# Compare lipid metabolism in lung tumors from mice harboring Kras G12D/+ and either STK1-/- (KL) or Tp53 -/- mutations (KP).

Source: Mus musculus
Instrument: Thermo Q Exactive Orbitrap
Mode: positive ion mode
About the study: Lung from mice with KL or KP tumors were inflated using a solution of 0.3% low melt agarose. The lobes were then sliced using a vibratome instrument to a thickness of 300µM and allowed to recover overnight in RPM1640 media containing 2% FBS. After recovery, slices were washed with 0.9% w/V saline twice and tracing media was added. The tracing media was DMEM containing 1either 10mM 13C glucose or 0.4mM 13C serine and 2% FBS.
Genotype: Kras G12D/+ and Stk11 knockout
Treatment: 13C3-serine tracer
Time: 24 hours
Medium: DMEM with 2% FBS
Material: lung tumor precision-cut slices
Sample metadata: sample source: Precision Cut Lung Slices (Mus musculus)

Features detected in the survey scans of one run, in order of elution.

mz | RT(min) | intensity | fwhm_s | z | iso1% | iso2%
1657.060 | 10.86 | 1.2e6 | 7 | - | - | -
866.591 | 10.86 | 1.2e6 | 19 | 1 | 81 | -
905.584 | 10.86 | 7.7e5 | 6 | - | - | -
793.520 | 10.86 | 7.0e5 | 6 | - | - | -
687.543 | 10.86 | 6.5e5 | 9 | - | - | -
761.516 | 10.87 | 2.5e6 | 14 | - | - | -
786.518 | 10.87 | 1.7e6 | 12 | - | - | -
687.495 | 10.87 | 8.2e5 | 5 | - | - | -
1355.978 | 10.87 | 7.4e5 | 5 | - | - | -
1650.086 | 10.87 | 6.8e5 | 7 | 1 | 78 | -
1515.026 | 10.87 | 6.4e5 | 5 | - | - | -
810.546 | 10.87 | 1.1e6 | 7 | - | - | -
753.506 | 10.87 | 8.0e5 | 8 | - | - | -
785.543 | 10.88 | 4.1e6 | 5 | 1 | 41 | 16
793.498 | 10.88 | 2.3e6 | 9 | - | - | -
768.517 | 10.88 | 1.9e6 | 6 | 1 | 44 | -
782.545 | 10.88 | 1.1e6 | 4 | - | - | -
1243.752 | 10.88 | 8.9e5 | 11 | - | - | -
1635.069 | 10.88 | 8.2e5 | 7 | - | - | -
851.599 | 10.88 | 7.2e5 | 16 | - | - | -
1534.033 | 10.88 | 6.8e5 | 9 | - | - | -
770.502 | 10.89 | 3.4e6 | 9 | - | - | -
826.596 | 10.89 | 3.0e6 | 8 | 1 | 47 | 15
761.543 | 10.89 | 2.2e6 | 5 | 1 | 36 | -
806.532 | 10.89 | 1.9e6 | 7 | 1 | 74 | -
538.483 | 10.89 | 1.5e6 | 6 | 1 | 44 | -
744.517 | 10.89 | 1.4e6 | 5 | 1 | 39 | -
1649.081 | 10.89 | 1.1e6 | 8 | - | - | -
1354.974 | 10.89 | 9.8e5 | 4 | - | - | -
848.579 | 10.90 | 3.2e6 | 6 | 1 | 54 | -
1244.785 | 10.90 | 2.3e6 | 6 | 1 | 66 | 32
510.488 | 10.90 | 2.2e6 | 5 | 1 | 46 | -
812.526 | 10.90 | 1.9e6 | 6 | 1 | 32 | -
930.848 | 10.90 | 8.9e5 | 39 | - | - | -
907.531 | 10.90 | 7.2e5 | 6 | 1 | 64 | -
910.578 | 10.90 | 6.6e5 | 6 | - | - | -
842.590 | 10.91 | 4.0e6 | 8 | - | - | -
763.522 | 10.91 | 3.6e6 | 14 | - | - | -
760.512 | 10.91 | 3.1e6 | 14 | - | - | -
782.531 | 10.91 | 2.5e6 | 6 | 1 | 51 | -
862.625 | 10.91 | 1.7e6 | 6 | 1 | 60 | -
800.522 | 10.91 | 1.6e6 | 5 | 1 | 56 | -
1209.747 | 10.91 | 1.3e6 | 6 | 1 | 81 | 46
794.503 | 10.91 | 1.0e6 | 8 | - | - | -
844.614 | 10.91 | 7.0e5 | 6 | 1 | 50 | -
780.518 | 10.91 | 6.8e5 | 4 | - | - | -
758.533 | 10.92 | 2.1e6 | 6 | 1 | 41 | -
923.780 | 10.92 | 8.3e5 | 6 | - | - | -
787.522 | 10.93 | 4.4e6 | 13 | 1 | 41 | -
728.512 | 10.93 | 2.4e6 | 3 | - | - | -
1249.739 | 10.93 | 1.5e6 | 5 | 1 | 75 | 31
649.519 | 10.94 | 6.7e6 | 5 | 1 | 37 | 8
821.532 | 10.94 | 2.6e6 | 5 | 1 | 47 | -
1024.678 | 10.94 | 1.1e6 | 7 | - | - | -
736.520 | 10.94 | 8.8e5 | 5 | - | - | -
843.658 | 10.94 | 7.6e5 | 5 | 1 | 48 | -
752.543 | 10.94 | 3.2e6 | 5 | - | - | -
757.575 | 10.94 | 2.4e6 | 5 | - | - | -
843.594 | 10.94 | 2.0e6 | 7 | - | - | -
566.418 | 10.94 | 1.3e6 | 5 | 1 | 27 | -
774.712 | 10.94 | 1.2e6 | 17 | - | - | -
666.530 | 10.94 | 1.0e6 | 18 | 1 | 55 | -
1569.043 | 10.94 | 9.0e5 | 4 | - | - | -
861.549 | 10.95 | 6.4e6 | 9 | 1 | 46 | 16
753.544 | 10.95 | 2.7e6 | 7 | 1 | 41 | -
1545.045 | 10.95 | 2.1e6 | 4 | 1 | 84 | 53
922.776 | 10.95 | 2.0e6 | 10 | - | - | -
899.710 | 10.95 | 7.9e5 | 10 | 1 | 80 | -
824.580 | 10.96 | 6.4e6 | 6 | 1 | 53 | -
634.480 | 10.96 | 5.1e6 | 5 | 1 | 36 | 11
819.515 | 10.96 | 3.0e6 | 4 | 1 | 48 | -
714.505 | 10.96 | 2.6e6 | 5 | 1 | 46 | -
1570.056 | 10.96 | 2.1e6 | 3 | 1 | 88 | 39
731.521 | 10.96 | 2.1e6 | 5 | 1 | 48 | -
735.517 | 10.96 | 1.9e6 | 5 | - | - | -
1594.056 | 10.96 | 1.5e6 | 3 | 1 | 83 | 40
834.528 | 10.96 | 1.1e6 | 10 | - | - | -
1025.681 | 10.96 | 8.1e5 | 5 | - | - | -
713.511 | 10.97 | 3.2e6 | 5 | - | - | -
690.506 | 10.97 | 3.2e6 | 13 | 1 | 39 | -
749.532 | 10.97 | 2.3e6 | 5 | 1 | 55 | 17
777.526 | 10.97 | 1.3e6 | 7 | - | - | -
758.580 | 10.97 | 1.1e6 | 5 | - | - | -
512.504 | 10.97 | 1.1e6 | 7 | - | - | -
706.538 | 10.97 | 1.0e6 | 27 | - | - | -
862.761 | 10.97 | 6.9e5 | 8 | - | - | -
762.518 | 10.97 | 6.7e5 | 10 | - | - | -
811.532 | 10.98 | 2.9e6 | 6 | - | - | -
828.559 | 10.98 | 2.4e6 | 6 | 1 | 50 | -
749.551 | 10.98 | 2.0e6 | 11 | - | - | -
754.501 | 10.98 | 1.2e6 | 5 | 1 | 53 | -
1658.071 | 10.98 | 7.7e5 | 7 | 1 | 80 | -
1475.032 | 10.99 | 4.5e6 | 4 | 1 | 79 | 36
800.580 | 11.00 | 5.7e6 | 6 | 1 | 55 | 16
928.590 | 11.00 | 1.3e6 | 7 | 1 | 57 | -
705.553 | 11.00 | 1.2e6 | 6 | 1 | 64 | -
811.560 | 11.00 | 8.2e5 | 5 | - | - | -
1642.079 | 11.00 | 6.9e5 | 3 | - | - | -
886.580 | 11.01 | 6.7e6 | 5 | 1 | 47 | 16
1451.032 | 11.01 | 4.4e6 | 5 | 1 | 74 | 35
810.528 | 11.01 | 2.5e6 | 13 | - | - | -
1425.016 | 11.01 | 2.3e6 | 6 | 1 | 93 | 68
891.535 | 11.01 | 1.2e6 | 5 | 1 | 59 | -
911.564 | 11.01 | 8.3e5 | 6 | 1 | 45 | -
1548.059 | 11.01 | 6.6e5 | 8 | - | - | -
914.574 | 11.01 | 1.1e6 | 5 | 1 | 47 | -
1449.016 | 11.01 | 9.7e5 | 4 | 1 | 77 | -
746.512 | 11.01 | 8.2e5 | 6 | - | - | -
719.569 | 11.01 | 7.3e5 | 6 | - | - | -
1406.021 | 11.02 | 1.1e6 | 4 | 1 | 57 | -
1458.041 | 11.02 | 9.2e5 | 4 | - | - | -
716.462 | 11.02 | 8.0e5 | 7 | - | - | -
855.652 | 11.03 | 7.0e6 | 5 | 1 | 55 | 17
613.519 | 11.03 | 3.9e6 | 9 | - | - | -
890.574 | 11.03 | 2.2e6 | 5 | 1 | 52 | -
873.548 | 11.03 | 1.7e6 | 4 | 1 | 42 | -
872.562 | 11.03 | 1.4e6 | 6 | - | - | -
832.549 | 11.03 | 1.0e6 | 6 | 1 | 76 | -
837.642 | 11.03 | 9.5e5 | 4 | 1 | 39 | -
867.536 | 11.03 | 8.5e5 | 3 | 1 | 60 | -
686.511 | 11.03 | 8.2e5 | 7 | - | - | -
862.579 | 11.04 | 1.8e6 | 5 | 1 | 50 | -
561.524 | 11.04 | 1.1e6 | 6 | - | - | -
812.526 | 11.05 | 7.5e5 | 8 | - | - | -
1523.053 | 11.05 | 7.5e5 | 6 | 1 | 85 | -
745.498 | 11.06 | 6.5e6 | 5 | 1 | 34 | -
1081.699 | 11.06 | 3.4e6 | 6 | 1 | 72 | 22
1470.024 | 11.06 | 1.6e6 | 5 | 1 | 45 | -
825.647 | 11.06 | 1.6e6 | 5 | - | - | -
1496.041 | 11.06 | 1.4e6 | 4 | 1 | 92 | -
618.227 | 11.06 | 6.4e5 | 4 | - | - | -
1568.063 | 11.07 | 1.7e6 | 4 | 1 | 76 | -
1592.062 | 11.07 | 1.0e6 | 4 | 1 | 99 | -
1468.008 | 11.07 | 1.0e6 | 4 | 1 | 101 | -
1463.054 | 11.08 | 2.0e6 | 4 | 1 | 80 | 34
773.552 | 11.08 | 2.0e6 | 6 | - | - | -
696.475 | 11.08 | 1.9e6 | 5 | 1 | 61 | -
808.547 | 11.08 | 1.7e6 | 6 | 1 | 50 | -
826.558 | 11.08 | 1.7e6 | 5 | 1 | 45 | -
637.519 | 11.08 | 1.3e6 | 11 | 1 | 46 | -
1454.020 | 11.08 | 7.3e5 | 3 | 1 | 89 | -
776.551 | 11.08 | 6.7e5 | 7 | - | - | -
1065.705 | 11.08 | 2.0e6 | 5 | 1 | 72 | 35
636.459 | 11.08 | 1.7e6 | 5 | 1 | 25 | -
649.401 | 11.08 | 1.2e6 | 4 | 1 | 51 | -
778.502 | 11.08 | 9.0e5 | 5 | - | - | -
810.600 | 11.08 | 7.3e5 | 8 | - | - | -
776.580 | 11.09 | 3.4e6 | 6 | 1 | 45 | -
793.548 | 11.09 | 3.4e6 | 5 | 1 | 58 | 19
776.522 | 11.09 | 3.1e6 | 5 | - | - | -
1560.058 | 11.09 | 3.1e6 | 4 | 1 | 97 | 44
823.548 | 11.09 | 2.1e6 | 6 | 1 | 71 | -
733.557 | 11.09 | 7.4e5 | 12 | - | - | -
852.575 | 11.09 | 7.0e5 | 5 | - | - | -
738.564 | 11.09 | 6.9e5 | 5 | - | - | -
772.548 | 11.10 | 4.2e6 | 6 | - | - | -
805.537 | 11.10 | 4.0e6 | 5 | - | - | -
840.575 | 11.10 | 3.7e6 | 6 | 1 | 46 | -
802.538 | 11.10 | 3.1e6 | 12 | 1 | 73 | -
854.554 | 11.10 | 2.1e6 | 14 | 1 | 57 | -
536.277 | 11.10 | 1.7e6 | 4 | 1 | 31 | -
614.522 | 11.10 | 1.4e6 | 9 | - | - | -
1424.069 | 11.10 | 1.3e6 | 3 | 1 | 81 | 40
826.651 | 11.10 | 8.4e5 | 7 | - | - | -
657.235 | 11.10 | 8.3e5 | 3 | - | - | -
822.528 | 11.10 | 8.0e5 | 6 | - | - | -
554.287 | 11.10 | 7.7e5 | 5 | - | - | -
895.569 | 11.10 | 7.3e5 | 5 | - | - | -
778.559 | 11.11 | 3.1e6 | 5 | 1 | 42 | -
739.526 | 11.11 | 1.9e6 | 7 | - | - | -
761.532 | 11.11 | 1.8e6 | 5 | - | - | -
775.548 | 11.11 | 1.6e6 | 8 | - | - | -
932.770 | 11.11 | 9.4e5 | 36 | - | - | -
903.810 | 11.11 | 9.0e5 | 19 | - | - | -
784.548 | 11.11 | 6.6e5 | 5 | - | - | -
589.519 | 11.12 | 6.0e6 | 4 | 1 | 39 | 10
1033.734 | 11.12 | 3.7e6 | 5 | 1 | 57 | 24
709.609 | 11.12 | 2.0e6 | 5 | - | - | -
757.536 | 11.12 | 1.8e6 | 7 | 1 | 55 | -
817.579 | 11.12 | 1.5e6 | 4 | - | - | -
826.727 | 11.12 | 1.3e6 | 18 | - | - | -
530.288 | 11.12 | 1.0e6 | 4 | - | - | -
607.509 | 11.12 | 8.4e5 | 6 | - | - | -
555.441 | 11.12 | 7.6e5 | 5 | - | - | -
769.548 | 11.13 | 4.3e6 | 4 | 1 | 47 | -
802.559 | 11.13 | 1.9e6 | 5 | 1 | 49 | -
786.528 | 11.13 | 1.6e6 | 9 | - | - | -
512.277 | 11.13 | 1.4e6 | 5 | - | - | -
736.585 | 11.13 | 1.3e6 | 5 | 1 | 44 | -
723.541 | 11.13 | 1.1e6 | 2 | 1 | 43 | -
568.303 | 11.13 | 9.2e5 | 4 | - | - | -
789.535 | 11.13 | 6.9e5 | 5 | - | - | -
883.757 | 11.13 | 6.8e5 | 3 | - | - | -
1472.042 | 11.14 | 5.3e6 | 4 | 1 | 74 | 39
1229.773 | 11.14 | 2.9e6 | 5 | 1 | 65 | 36
790.538 | 11.14 | 2.0e6 | 5 | 1 | 55 | -
799.548 | 11.14 | 1.5e6 | 4 | 1 | 36 | -
583.508 | 11.14 | 1.3e6 | 7 | 1 | 38 | -
888.594 | 11.14 | 1.3e6 | 4 | 1 | 56 | -
544.303 | 11.14 | 8.7e5 | 5 | - | - | -
513.281 | 11.14 | 7.9e5 | 3 | - | - | -
1382.022 | 11.14 | 7.5e5 | 7 | - | - | -
863.789 | 11.14 | 7.4e5 | 26 | - | - | -
693.550 | 11.14 | 7.0e5 | 6 | - | - | -
1427.033 | 11.15 | 4.1e6 | 5 | 1 | 99 | 55
1450.086 | 11.15 | 2.4e6 | 4 | 1 | 72 | 41
717.525 | 11.15 | 1.8e6 | 11 | - | - | -
1620.093 | 11.15 | 9.5e5 | 5 | 1 | 99 | 63
1457.042 | 11.15 | 8.8e5 | 4 | - | - | -
659.512 | 11.15 | 8.4e5 | 5 | - | - | -
1024.678 | 11.15 | 3.0e6 | 5 | 1 | 69 | 23
1586.074 | 11.15 | 1.9e6 | 6 | 1 | 89 | 66
1497.045 | 11.15 | 1.2e6 | 4 | - | - | -
811.530 | 11.15 | 1.1e6 | 6 | - | - | -
1489.069 | 11.15 | 8.2e5 | 2 | 1 | 95 | -
838.596 | 11.15 | 7.8e5 | 7 | - | - | -
736.512 | 11.16 | 1.2e6 | 7 | 1 | 47 | -
722.512 | 11.16 | 1.2e6 | 5 | - | - | -
795.565 | 11.16 | 1.1e6 | 9 | - | - | -
1470.055 | 11.16 | 9.8e5 | 5 | 1 | 108 | -
679.449 | 11.17 | 2.9e6 | 5 | 1 | 51 | -
1520.041 | 11.17 | 2.4e6 | 5 | 1 | 119 | 48
792.554 | 11.18 | 9.9e5 | 5 | - | - | -
1430.035 | 11.18 | 8.7e5 | 8 | - | - | -
1515.086 | 11.19 | 7.1e6 | 4 | 1 | 82 | 42
721.585 | 11.19 | 2.9e6 | 5 | 1 | 39 | -
708.553 | 11.19 | 2.5e6 | 5 | 1 | 48 | -
698.557 | 11.19 | 8.0e5 | 6 | 1 | 41 | -
677.559 | 11.20 | 4.5e6 | 5 | 1 | 58 | 66
1511.055 | 11.20 | 1.4e6 | 5 | 1 | 88 | 53
713.510 | 11.20 | 1.1e6 | 8 | - | - | -
642.531 | 11.20 | 6.4e5 | 8 | - | - | -
1408.038 | 11.21 | 5.7e6 | 6 | 1 | 86 | 43
765.537 | 11.21 | 5.3e6 | 10 | - | - | -
807.557 | 11.21 | 3.7e6 | 13 | - | - | -
784.585 | 11.21 | 1.8e6 | 6 | - | - | -
1405.027 | 11.21 | 1.1e6 | 4 | 1 | 61 | 41
897.622 | 11.21 | 1.1e6 | 4 | - | - | -
828.575 | 11.21 | 1.0e6 | 9 | 1 | 58 | -
692.546 | 11.21 | 1.0e6 | 10 | - | - | -
538.519 | 11.21 | 9.0e5 | 5 | 1 | 39 | -
566.522 | 11.21 | 7.8e5 | 12 | - | - | -
1660.091 | 11.22 | 2.8e6 | 4 | 1 | 101 | 58
736.490 | 11.22 | 1.6e6 | 4 | - | - | -
814.596 | 11.22 | 1.2e6 | 5 | 1 | 39 | -
1677.115 | 11.22 | 1.2e6 | 2 | 1 | 73 | -
763.559 | 11.22 | 9.0e5 | 5 | - | - | -
886.822 | 11.22 | 8.7e5 | 17 | - | - | -
882.755 | 11.22 | 8.5e5 | 28 | - | - | -
827.598 | 11.22 | 7.7e5 | 7 | - | - | -
774.564 | 11.22 | 4.7e6 | 6 | 1 | 49 | 10
899.779 | 11.22 | 2.1e6 | 20 | - | - | -
591.498 | 11.22 | 1.1e6 | 9 | - | - | -
688.528 | 11.22 | 6.4e5 | 12 | - | - | -
806.554 | 11.23 | 6.7e6 | 13 | - | - | -
830.553 | 11.23 | 3.2e6 | 7 | 1 | 46 | -
933.547 | 11.23 | 1.3e6 | 4 | 1 | 56 | -
924.801 | 11.24 | 7.0e6 | 40 | 1 | 62 | 23
1477.048 | 11.24 | 4.6e6 | 4 | 1 | 108 | 46
1636.089 | 11.24 | 4.4e6 | 4 | 1 | 109 | 49
662.476 | 11.24 | 2.7e6 | 6 | 1 | 47 | -
738.506 | 11.24 | 1.8e6 | 7 | 1 | 50 | -
1612.089 | 11.24 | 1.5e6 | 7 | 1 | 67 | 40
1653.114 | 11.24 | 1.2e6 | 5 | 1 | 111 | 47
847.568 | 11.24 | 9.5e5 | 6 | - | - | -
862.761 | 11.24 | 8.7e5 | 9 | 1 | 79 | -
850.595 | 11.24 | 8.0e5 | 9 | - | - | -
1623.444 | 11.24 | 7.0e5 | 7 | 1 | 99 | -
738.563 | 11.24 | 6.6e5 | 5 | - | - | -
852.553 | 11.25 | 4.7e6 | 5 | 1 | 54 | -
1432.038 | 11.25 | 3.1e6 | 5 | 1 | 105 | -
950.817 | 11.25 | 2.2e6 | 55 | - | - | -
1591.079 | 11.25 | 1.5e6 | 5 | 1 | 80 | 43
783.553 | 11.25 | 1.3e6 | 4 | - | - | -
760.549 | 11.25 | 9.9e5 | 4 | - | - | -
710.511 | 11.25 | 9.7e5 | 5 | - | - | -
827.731 | 11.25 | 8.8e5 | 27 | - | - | -
746.533 | 11.25 | 8.2e5 | 4 | - | - | -
883.601 | 11.25 | 8.1e5 | 4 | - | - | -
852.611 | 11.25 | 7.3e5 | 4 | - | - | -
995.789 | 11.25 | 6.5e5 | 6 | - | - | -
1774.122 | 11.26 | 4.5e6 | 4 | 1 | 96 | 54
734.569 | 11.26 | 1.6e6 | 20 | 1 | 55 | -
583.324 | 11.26 | 1.4e6 | 5 | - | - | -
1649.086 | 11.26 | 8.0e5 | 9 | - | - | -
782.569 | 11.27 | 3.2e6 | 5 | 1 | 43 | -
1791.148 | 11.27 | 1.5e6 | 3 | 1 | 91 | 64
827.663 | 11.27 | 1.2e6 | 4 | 1 | 47 | -
603.293 | 11.27 | 7.4e5 | 5 | - | - | -
822.564 | 11.28 | 6.0e6 | 6 | 1 | 47 | -
909.546 | 11.28 | 4.2e6 | 6 | 1 | 71 | -
750.505 | 11.28 | 2.6e6 | 5 | 1 | 48 | -
675.590 | 11.28 | 2.4e6 | 5 | 1 | 57 | -
1456.038 | 11.28 | 2.0e6 | 4 | 1 | 78 | -
859.757 | 11.28 | 1.6e6 | 28 | - | - | -
1615.080 | 11.28 | 1.4e6 | 4 | 1 | 111 | -
1767.150 | 11.28 | 8.2e5 | 4 | - | - | -
886.550 | 11.28 | 6.7e5 | 7 | - | - | -
693.600 | 11.28 | 6.6e6 | 5 | 1 | 41 | 12
1750.122 | 11.28 | 2.2e6 | 4 | 1 | 92 | -
862.785 | 11.28 | 1.3e6 | 19 | - | - | -
1650.088 | 11.28 | 9.7e5 | 5 | 1 | 82 | -
1506.053 | 11.28 | 9.2e5 | 5 | 1 | 127 | -
801.597 | 11.28 | 7.0e5 | 3 | - | - | -
620.566 | 11.29 | 5.0e6 | 5 | 1 | 40 | -
809.606 | 11.29 | 3.1e6 | 5 | 1 | 53 | -
764.532 | 11.29 | 1.4e6 | 7 | - | - | -
800.520 | 11.29 | 1.2e6 | 5 | 1 | 43 | -
565.519 | 11.30 | 1.6e6 | 5 | - | - | -
649.401 | 11.30 | 9.6e5 | 4 | - | - | -
828.554 | 11.31 | 6.1e6 | 5 | 1 | 61 | -
727.576 | 11.31 | 3.1e6 | 5 | - | - | -
712.527 | 11.31 | 1.5e6 | 5 | 1 | 60 | -
1527.063 | 11.31 | 1.4e6 | 6 | 1 | 73 | -
1504.068 | 11.31 | 1.3e6 | 14 | - | - | -
722.579 | 11.31 | 1.1e6 | 5 | - | - | -
1723.099 | 11.31 | 9.9e5 | 4 | 1 | 96 | 72
845.530 | 11.31 | 9.2e5 | 6 | - | - | -
1710.107 | 11.31 | 9.0e5 | 4 | 1 | 72 | -
1702.112 | 11.31 | 8.6e5 | 12 | 1 | 43 | -
1579.081 | 11.31 | 8.2e5 | 4 | - | - | -
852.575 | 11.31 | 7.0e5 | 6 | - | - | -
766.539 | 11.32 | 4.6e6 | 13 | 1 | 53 | -
1458.053 | 11.32 | 3.1e6 | 7 | 1 | 86 | -
686.476 | 11.32 | 1.7e6 | 5 | 1 | 62 | -
743.541 | 11.32 | 1.6e6 | 13 | - | - | -
1663.107 | 11.32 | 1.3e6 | 9 | 1 | 66 | 32
1482.053 | 11.32 | 1.3e6 | 6 | 1 | 98 | -
1617.091 | 11.32 | 1.2e6 | 7 | 1 | 98 | 58
802.596 | 11.32 | 1.0e6 | 16 | - | - | -
520.509 | 11.32 | 9.3e5 | 5 | - | - | -
813.977 | 11.32 | 8.9e5 | 3 | - | - | -
1481.070 | 11.32 | 7.4e5 | 7 | - | - | -
1508.067 | 11.33 | 2.7e6 | 6 | - | - | -
858.754 | 11.33 | 2.6e6 | 29 | - | - | -
1423.057 | 11.33 | 1.8e6 | 6 | 1 | 49 | -
805.575 | 11.33 | 1.7e6 | 6 | 1 | 60 | -
844.615 | 11.33 | 1.6e6 | 5 | 1 | 67 | -
714.506 | 11.33 | 1.6e6 | 12 | - | - | -
873.622 | 11.33 | 1.4e6 | 5 | 1 | 40 | -
856.594 | 11.33 | 1.3e6 | 4 | - | - | -
1700.104 | 11.33 | 1.0e6 | 6 | - | - | -
1686.104 | 11.33 | 7.4e5 | 6 | 1 | 107 | -
1524.070 | 11.33 | 6.9e5 | 3 | - | - | -
802.558 | 11.33 | 6.6e5 | 6 | - | - | -
859.531 | 11.33 | 6.4e5 | 4 | - | - | -
662.511 | 11.34 | 3.3e6 | 6 | - | - | -
795.583 | 11.34 | 1.6e6 | 5 | - | - | -
831.776 | 11.34 | 1.1e6 | 20 | - | - | -
1578.082 | 11.34 | 9.7e5 | 6 | - | - | -
1553.078 | 11.35 | 2.2e6 | 6 | 1 | 87 | 47
837.576 | 11.35 | 1.2e6 | 4 | 1 | 55 | -
1026.693 | 11.35 | 1.2e6 | 5 | 1 | 73 | -
657.235 | 11.35 | 7.9e5 | 2 | - | - | -
826.759 | 11.35 | 7.1e5 | 10 | - | - | -
1467.065 | 11.35 | 6.7e5 | 4 | 1 | 88 | -
821.552 | 11.35 | 6.4e5 | 5 | - | - | -
1529.080 | 11.35 | 4.2e6 | 5 | 1 | 96 | 42
1434.052 | 11.35 | 3.0e6 | 10 | 1 | 81 | -
1480.066 | 11.35 | 1.6e6 | 10 | - | - | -
655.556 | 11.35 | 1.6e6 | 10 | - | - | -
821.531 | 11.35 | 1.2e6 | 6 | 1 | 62 | -
1550.087 | 11.35 | 1.1e6 | 7 | 1 | 85 | -
1574.090 | 11.35 | 1.1e6 | 4 | 1 | 65 | 50
1061.809 | 11.35 | 1.0e6 | 5 | - | - | -
777.524 | 11.35 | 9.5e5 | 6 | - | - | -
834.564 | 11.35 | 8.2e5 | 6 | - | - | -
1699.100 | 11.35 | 7.7e5 | 5 | - | - | -
829.768 | 11.35 | 6.9e5 | 18 | - | - | -
1505.079 | 11.36 | 6.1e6 | 4 | 1 | 83 | 42
736.490 | 11.36 | 4.3e6 | 6 | 1 | 40 | -
742.537 | 11.36 | 3.4e6 | 16 | - | - | -
1509.072 | 11.36 | 2.4e6 | 6 | - | - | -
1422.053 | 11.36 | 2.2e6 | 5 | - | - | -
663.515 | 11.36 | 1.4e6 | 6 | - | - | -
553.390 | 11.36 | 1.2e6 | 5 | 1 | 46 | -
1062.813 | 11.36 | 1.2e6 | 3 | - | - | -
1611.083 | 11.36 | 1.1e6 | 5 | - | - | -
1590.095 | 11.36 | 1.0e6 | 5 | - | - | -
1569.085 | 11.36 | 7.3e5 | 4 | 1 | 58 | -
887.789 | 11.36 | 7.1e5 | 10 | - | - | -
913.580 | 11.37 | 5.3e6 | 5 | 1 | 55 | -
1587.085 | 11.37 | 1.2e6 | 5 | 1 | 144 | -
1564.089 | 11.37 | 8.1e5 | 3 | 1 | 76 | -
1613.092 | 11.37 | 7.7e5 | 7 | 1 | 114 | 87
994.785 | 11.37 | 7.3e5 | 13 | - | - | -
789.575 | 11.37 | 7.1e5 | 4 | - | - | -
1446.054 | 11.37 | 7.1e5 | 6 | 1 | 131 | -
1437.062 | 11.37 | 6.5e5 | 4 | - | - | -
797.530 | 11.38 | 2.5e6 | 8 | 1 | 47 | -
813.574 | 11.38 | 2.2e6 | 5 | 1 | 48 | -
776.521 | 11.38 | 2.0e6 | 6 | - | - | -
808.585 | 11.38 | 1.4e6 | 7 | 1 | 48 | -
1542.073 | 11.38 | 6.9e5 | 7 | 1 | 143 | 97
736.585 | 11.39 | 2.0e6 | 4 | 1 | 35 | -
797.551 | 11.39 | 1.4e6 | 4 | - | - | -
834.525 | 11.39 | 1.3e6 | 8 | - | - | -
626.522 | 11.39 | 7.5e5 | 3 | - | - | -
766.594 | 11.40 | 1.1e6 | 6 | 1 | 57 | -
764.522 | 11.40 | 1.0e6 | 4 | - | - | -
